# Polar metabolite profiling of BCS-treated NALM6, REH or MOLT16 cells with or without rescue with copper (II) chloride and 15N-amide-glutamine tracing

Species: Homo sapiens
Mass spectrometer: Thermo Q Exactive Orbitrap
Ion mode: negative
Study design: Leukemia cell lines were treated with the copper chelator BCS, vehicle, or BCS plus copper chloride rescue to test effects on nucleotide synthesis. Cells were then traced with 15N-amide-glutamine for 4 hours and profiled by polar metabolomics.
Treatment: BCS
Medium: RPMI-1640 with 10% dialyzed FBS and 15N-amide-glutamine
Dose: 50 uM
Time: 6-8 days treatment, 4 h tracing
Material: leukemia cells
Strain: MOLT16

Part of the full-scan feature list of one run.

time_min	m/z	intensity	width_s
8.51	344.044	2.4e5	9
8.52	317.033	1.5e6	7
8.52	336.058	1.5e6	3
8.52	226.998	1.4e6	3
8.52	281.052	1.2e6	4
8.52	226.013	4.7e5	4
8.52	216.994	2.6e5	6
8.52	311.063	2.4e5	6
8.52	375.999	1.9e5	9
8.52	311.052	1.7e5	4
8.54	257.982	1.8e6	5
8.54	364.992	1.2e6	7
8.54	351.039	1.1e6	6
8.54	358.040	7.0e5	6
8.54	380.065	5.2e5	6
8.54	316.037	4.5e5	12
8.54	362.085	4.3e5	3
8.54	290.100	4.0e5	6
8.54	350.042	2.8e5	7
8.54	274.001	2.7e5	9
8.54	346.031	2.4e5	12
8.54	333.028	2.0e5	19
8.54	335.073	2.0e5	6
8.54	235.047	2.0e5	9
8.54	379.069	1.8e5	7
8.54	389.054	1.8e5	12
8.54	394.939	1.6e5	43
8.57	362.043	1.3e6	12
8.57	299.022	1.1e6	6
8.57	313.018	7.6e5	4
8.57	390.050	5.5e5	10
8.57	124.000	5.2e5	4
8.57	307.990	4.9e5	12
8.57	316.068	4.9e5	6
8.57	127.005	4.6e5	34
8.57	247.047	3.9e5	3
8.57	298.026	2.7e5	7
8.57	362.994	2.6e5	12
8.57	247.995	2.5e5	11
8.57	222.993	2.3e5	4
8.57	297.023	2.2e5	10
8.57	359.024	1.8e5	9
8.57	359.043	1.7e5	6
8.57	233.156	1.6e5	4
8.59	345.028	2.1e6	10
8.59	379.034	7.5e5	15
8.59	344.032	5.3e5	10
8.59	378.037	2.1e5	7
8.59	160.027	1.6e6	15
8.59	154.016	1.4e6	29
8.59	208.987	1.2e6	10
8.59	202.974	1.1e6	10
8.59	214.997	1.0e6	7
8.59	100.041	7.2e5	6
8.59	112.990	6.2e5	7
8.59	80.965	6.1e5	6
8.59	140.985	4.9e5	7
8.59	116.009	4.8e5	16
8.59	210.984	4.2e5	10
8.59	168.985	4.1e5	7
8.59	148.023	3.5e5	13
8.59	204.971	2.5e5	12
8.59	86.001	2.4e5	12
8.59	184.026	2.2e5	16
8.59	228.001	1.7e5	5
8.62	98.967	2.2e6	7
8.62	85.030	8.1e5	7
8.62	226.013	6.3e5	3
8.62	83.014	3.6e5	7
8.62	216.994	2.7e5	6
8.62	228.010	2.3e5	3
8.62	73.030	1.9e5	6
8.64	390.038	1.4e6	8
8.64	383.048	1.3e6	9
8.64	409.044	3.4e5	15
8.66	290.100	3.7e5	3
8.66	380.065	3.3e5	3
8.66	362.085	2.7e5	3
8.66	335.074	1.6e5	3
8.67	281.052	8.7e5	4
8.67	226.013	5.5e5	3
8.67	367.052	3.0e5	4
8.67	307.032	2.9e5	3
8.67	319.032	2.0e5	4
8.67	371.047	1.7e5	15
8.67	384.051	1.7e5	10
8.74	118.053	1.3e6	10
8.74	71.014	1.2e6	9
8.74	309.047	8.3e5	3
8.74	83.025	5.0e5	7
8.74	98.025	3.6e5	9
8.74	281.052	3.3e5	3
8.74	86.025	3.1e5	7
8.74	85.005	2.1e5	7
8.74	115.042	1.9e5	9
8.74	148.053	1.7e5	7
8.76	423.091	2.1e5	10
8.76	334.047	1.7e6	3
8.76	336.047	8.0e5	3
8.76	291.084	7.3e5	6
